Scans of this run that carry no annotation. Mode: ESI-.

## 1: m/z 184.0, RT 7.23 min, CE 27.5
57.0=3;68.9=9;89.0=56;97.0=8;101.1=15;108.9=20;113.0=8;121.2=4;124.1=14;125.0=6;125.8=3;137.2=3;139.1=100;140.0=11;156.9=3;164.3=3;165.0=57;166.0=12

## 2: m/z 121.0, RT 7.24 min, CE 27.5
76.9=2;93.1=1;120.9=100

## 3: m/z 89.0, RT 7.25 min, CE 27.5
88.9=100

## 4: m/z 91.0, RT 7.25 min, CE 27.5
59.0=5;71.0=7;89.0=3;90.9=100

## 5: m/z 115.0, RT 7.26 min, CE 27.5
70.9=2;97.0=1;115.1=100

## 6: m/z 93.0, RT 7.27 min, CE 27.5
92.9=100

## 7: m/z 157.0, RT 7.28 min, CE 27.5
70.9=2;100.8=2;111.0=1;113.0=6;126.9=3;128.1=1;138.0=1;139.1=5;157.0=100

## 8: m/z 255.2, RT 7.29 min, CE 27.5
112.9=3;129.0=6;168.4=4;174.1=3;193.2=12;208.0=2;211.1=12;227.2=5;236.0=22;236.9=100;237.9=7;240.8=3;242.2=13;242.8=3;245.2=8;246.1=11;247.1=9;255.4=23

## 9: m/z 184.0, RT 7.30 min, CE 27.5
56.9=21;69.0=10;88.9=72;93.2=8;97.0=8;101.1=8;108.8=14;111.1=5;123.0=8;139.1=100;139.9=8;140.8=24;150.9=5;152.1=6;154.8=12;164.9=84;165.9=37;174.9=7

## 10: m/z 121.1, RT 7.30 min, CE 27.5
75.0=1;76.8=3;93.0=1;101.0=1;120.9=100

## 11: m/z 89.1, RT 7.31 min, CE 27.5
88.0=8;88.9=100

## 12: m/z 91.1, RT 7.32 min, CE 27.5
59.0=6;71.0=8;89.0=3;91.0=100

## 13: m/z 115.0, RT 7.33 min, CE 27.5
71.0=2;97.0=1;115.0=100

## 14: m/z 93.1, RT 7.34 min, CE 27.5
93.0=100

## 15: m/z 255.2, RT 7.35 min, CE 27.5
113.3=2;124.9=2;182.0=4;183.1=3;211.1=10;236.1=33;236.9=100;237.9=3;238.9=3;245.3=7;245.9=12;247.0=4;255.1=12

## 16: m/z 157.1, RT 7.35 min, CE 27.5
82.0=1;95.1=1;110.9=2;112.0=1;112.9=8;125.3=1;128.1=1;129.1=1;139.1=3;157.1=100

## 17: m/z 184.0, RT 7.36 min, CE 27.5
57.1=12;69.0=7;81.1=3;89.0=36;92.0=5;101.1=5;109.1=12;112.7=6;121.2=4;125.0=9;133.0=5;139.0=58;140.1=14;141.1=8;148.1=6;155.1=15;165.0=100;166.0=13

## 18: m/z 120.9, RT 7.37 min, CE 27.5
76.9=2;101.0=1;120.9=100

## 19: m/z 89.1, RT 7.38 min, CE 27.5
87.9=11;88.9=100

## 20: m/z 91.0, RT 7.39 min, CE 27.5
59.1=5;71.0=7;88.9=3;91.0=100

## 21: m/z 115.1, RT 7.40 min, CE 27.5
70.9=2;96.9=2;115.0=100

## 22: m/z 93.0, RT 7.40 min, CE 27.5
92.2=5;92.9=100

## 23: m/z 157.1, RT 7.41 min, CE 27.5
84.7=1;99.2=1;101.0=1;111.1=2;112.0=3;113.0=6;126.2=1;127.0=1;127.8=1;129.0=1;138.5=2;139.1=4;157.1=100

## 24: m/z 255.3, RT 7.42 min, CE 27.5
113.1=4;192.1=4;195.0=3;210.7=4;212.0=4;227.1=5;235.8=3;236.8=100;238.1=6;242.9=3;245.8=10;246.6=9;255.1=17

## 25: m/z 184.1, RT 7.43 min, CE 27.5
68.8=10;89.1=31;93.0=6;97.0=16;101.0=8;109.0=30;121.1=5;123.1=19;125.2=16;137.0=4;139.1=63;140.0=44;141.0=6;142.9=4;154.9=9;164.9=100;166.0=21;167.0=19

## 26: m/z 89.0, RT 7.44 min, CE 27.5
70.8=1;88.9=100

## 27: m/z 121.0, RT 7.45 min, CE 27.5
77.0=5;92.1=1;121.0=100

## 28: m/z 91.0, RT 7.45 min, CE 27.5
59.0=6;71.0=3;89.1=3;90.9=100

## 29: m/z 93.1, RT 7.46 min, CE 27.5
92.0=4;92.9=100

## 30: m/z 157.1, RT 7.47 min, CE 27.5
95.1=1;111.2=2;112.2=2;113.1=7;125.1=1;125.9=1;127.1=1;127.9=1;129.0=1;138.0=3;139.1=6;157.1=100

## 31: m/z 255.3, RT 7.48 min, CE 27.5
165.1=4;182.0=4;185.0=3;210.8=14;218.5=7;222.1=2;227.2=13;232.9=2;236.1=13;236.9=100;246.3=21;255.1=43

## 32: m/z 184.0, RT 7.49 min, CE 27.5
69.1=11;89.0=77;93.0=15;101.2=10;102.0=9;109.1=9;110.3=5;112.2=6;112.9=24;121.1=17;125.3=33;137.1=5;139.1=100;140.1=18;141.0=14;156.8=10;164.9=83;166.1=27

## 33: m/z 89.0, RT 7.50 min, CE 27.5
87.9=2;88.9=100

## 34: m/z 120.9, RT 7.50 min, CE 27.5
77.0=4;92.1=1;120.9=100

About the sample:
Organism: Rattus norvegicus
Mass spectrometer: Thermo Q Exactive Orbitrap
Preparation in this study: Brain hemisphere flash frozen in liquid nitrogen; reversed phase ACE Excel 2 C18-PFP column (100 x 2.1 mm, 2 um); Thermo Q Exactive Orbitrap, positive and negative modes.
Material: brain tissue
Method: negative mode, reversed phase C18-PFP
This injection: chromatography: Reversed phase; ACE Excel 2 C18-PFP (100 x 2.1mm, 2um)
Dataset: Cocaine administration and withdrawal
